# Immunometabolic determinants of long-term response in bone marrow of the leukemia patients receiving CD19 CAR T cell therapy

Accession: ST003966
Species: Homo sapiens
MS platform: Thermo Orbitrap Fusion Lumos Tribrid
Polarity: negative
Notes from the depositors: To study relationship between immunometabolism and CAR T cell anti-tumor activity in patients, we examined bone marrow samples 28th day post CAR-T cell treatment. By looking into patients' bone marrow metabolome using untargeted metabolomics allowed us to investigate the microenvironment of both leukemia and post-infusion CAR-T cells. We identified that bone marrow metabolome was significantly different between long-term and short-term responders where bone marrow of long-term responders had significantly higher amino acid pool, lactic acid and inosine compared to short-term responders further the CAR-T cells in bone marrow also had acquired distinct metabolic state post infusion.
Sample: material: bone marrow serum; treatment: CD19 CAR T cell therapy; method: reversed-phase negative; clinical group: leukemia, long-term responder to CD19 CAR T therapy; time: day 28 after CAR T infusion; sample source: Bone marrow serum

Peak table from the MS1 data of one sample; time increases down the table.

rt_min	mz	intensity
1.38	465.2472	1.7e5
1.38	339.1048	1.5e5
1.39	340.1179	3.4e5
1.39	269.0443	1.8e5
1.39	346.0475	1.6e5
1.40	270.0099	8.0e5
1.40	276.9132	6.2e5
1.40	278.9101	6.1e5
1.40	259.9811	5.3e5
1.40	240.9367	3.7e5
1.40	242.9336	2.4e5
1.40	154.9963	2.2e5
1.40	280.9072	1.9e5
1.40	144.9675	5.2e5
1.40	183.8484	3.9e5
1.40	157.9010	2.9e5
1.40	146.9645	1.7e5
1.40	148.8795	1.6e5
1.40	249.9524	1.6e5
1.41	185.8454	2.8e5
1.41	217.0830	2.5e5
1.42	228.8461	5.9e5
1.42	230.8431	3.6e5
1.42	351.0571	2.6e5
1.42	278.8286	1.9e5
1.42	166.0180	1.6e5
1.43	153.0307	4.8e5
1.43	301.0211	3.5e5
1.43	181.8380	2.8e5
1.43	187.1089	2.2e5
1.43	180.9734	1.7e5
1.43	247.8504	1.5e5
1.44	217.8656	1.1e6
1.44	146.0824	8.4e5
1.44	219.8455	5.7e5
1.44	163.8471	4.7e5
1.44	221.8425	4.0e5
1.44	227.8945	3.1e5
1.44	203.8444	2.5e5
1.44	311.0500	1.9e5
1.44	219.8626	1.8e5
1.45	188.9077	1.2e6
1.45	225.8974	1.0e6
1.45	222.8113	5.5e5
1.45	145.9309	4.9e5
1.45	190.9047	4.8e5
1.45	161.8500	4.7e5
1.45	135.9021	4.0e5
1.45	174.9562	3.7e5
1.45	132.9178	3.4e5
1.45	114.9517	3.2e5
1.45	160.9128	3.1e5
1.45	196.9412	3.0e5
1.45	164.9274	2.5e5
1.45	200.9332	2.3e5
1.45	162.8936	1.9e5
1.45	199.9362	1.9e5
1.45	206.9728	1.7e5
1.45	119.9076	1.7e5
1.45	146.9387	1.5e5
1.46	246.0442	7.4e5
1.46	172.9372	5.0e5
1.46	176.8750	3.2e5
1.46	265.8510	2.1e5
1.46	190.9286	2.0e5
1.46	142.9466	1.6e5
1.47	116.0354	8.4e5
1.47	170.9415	5.2e5
1.47	193.8157	5.0e5
1.47	245.0780	4.4e5
1.47	207.9312	4.3e5
1.47	281.0545	2.4e5
1.47	173.9940	2.2e5
1.47	291.0836	2.0e5
1.47	196.8115	1.9e5
1.47	278.8739	1.8e5
1.47	276.8770	1.7e5
1.48	320.9594	1.1e6
1.48	386.2161	4.2e5
1.48	291.8861	2.7e5
1.48	246.9616	2.5e5
1.48	256.9905	2.3e5
1.48	300.9020	2.1e5
1.48	282.9378	1.7e5
1.48	296.9792	1.6e5
1.48	235.0086	9.4e5
1.48	414.9903	7.7e5
1.48	306.9387	6.0e5
1.48	373.0053	5.0e5
1.48	379.0134	4.7e5
1.48	456.9566	4.5e5
1.48	416.9865	4.1e5
1.48	286.9705	3.9e5
1.48	166.0139	3.8e5
1.48	329.8600	3.6e5
1.48	165.0059	3.3e5
1.48	327.8629	3.3e5
1.48	292.8940	2.4e5
1.48	294.8913	1.7e5
1.48	436.9733	1.7e5
1.48	312.9514	1.7e5
1.48	425.0194	1.6e5
1.49	675.2231	7.3e5
1.49	318.9801	7.1e5
1.49	119.0350	7.0e5
1.49	345.9410	6.3e5
1.49	373.0262	6.1e5
1.49	264.9884	5.8e5
1.49	267.9463	4.3e5
1.49	248.9357	3.9e5
1.49	187.0725	3.2e5
1.49	254.9817	2.8e5
1.49	264.9519	2.3e5
1.49	341.0050	2.1e5
1.50	372.0238	1.2e6
1.50	503.0149	6.5e5
1.50	421.9783	5.6e5
1.50	390.0053	5.4e5
1.50	187.0420	5.3e5
1.50	174.0408	4.3e5
1.50	524.9968	4.0e5
1.50	101.0245	3.7e5
1.50	247.0450	2.5e5
1.50	367.9230	1.9e5
1.50	225.0626	1.8e5
1.50	347.0222	1.7e5
1.50	406.9963	1.6e5
1.51	311.0095	5.0e5
1.51	312.0087	4.4e5
1.51	240.9836	4.4e5
1.51	187.9778	4.2e5
1.51	229.9724	3.9e5
1.51	155.9521	3.8e5
1.51	123.9465	3.5e5
1.51	232.9755	3.1e5
1.51	234.9146	3.0e5
1.51	173.9626	2.9e5
1.51	307.0351	2.9e5
1.51	455.9482	2.5e5
1.51	228.9161	2.1e5
1.51	348.1021	2.1e5
1.51	386.8437	2.0e5
1.51	232.9140	1.9e5
1.51	227.9733	1.8e5
1.51	464.9642	1.8e5
1.51	257.0280	1.8e5
1.51	368.9940	1.8e5
1.51	241.9830	1.6e5
1.52	159.8602	1.1e6
1.52	127.8703	9.5e5
1.52	203.0142	7.2e5
1.52	392.9454	5.6e5
1.52	263.0085	5.2e5
1.52	343.9814	4.5e5
1.52	223.9182	4.5e5
1.52	178.9205	4.4e5
1.52	318.9609	4.2e5
1.52	266.9829	4.1e5
1.52	147.0300	4.1e5
1.52	332.9914	3.7e5
1.52	267.9821	3.5e5
1.52	171.9469	3.5e5
1.52	122.8942	3.4e5
1.52	402.9744	3.4e5
1.52	219.8455	3.3e5
1.52	217.8834	3.3e5
1.52	333.9907	3.1e5
1.52	447.0007	2.8e5
1.52	188.9494	2.6e5
1.52	486.9459	2.2e5
1.52	411.9691	2.1e5
1.52	234.9759	2.1e5
1.52	161.8573	1.9e5
1.52	171.8965	1.7e5
1.52	208.9833	1.5e5
1.52	225.9153	1.5e5
1.53	258.9495	1.1e6
1.53	233.9469	5.6e5
1.53	259.8162	5.4e5
1.53	169.8994	2.5e5
1.53	211.8939	1.9e5
1.53	273.9005	1.8e5
1.53	228.9424	1.8e5
1.54	270.9577	4.5e5
1.54	218.9823	2.3e5
1.54	244.9583	2.1e5
1.54	114.0270	2.1e5
1.54	168.9622	1.9e5
1.55	186.9285	4.1e5
1.55	441.0073	2.4e5
1.55	385.0553	1.8e5
1.55	188.9255	1.7e5
1.56	359.9701	5.6e5
1.56	307.0587	4.7e5
1.56	337.9881	2.9e5
1.56	396.9807	2.0e5
1.56	329.0406	2.0e5
1.56	324.9684	1.7e5
1.57	253.0035	8.0e5
1.57	274.9854	6.3e5
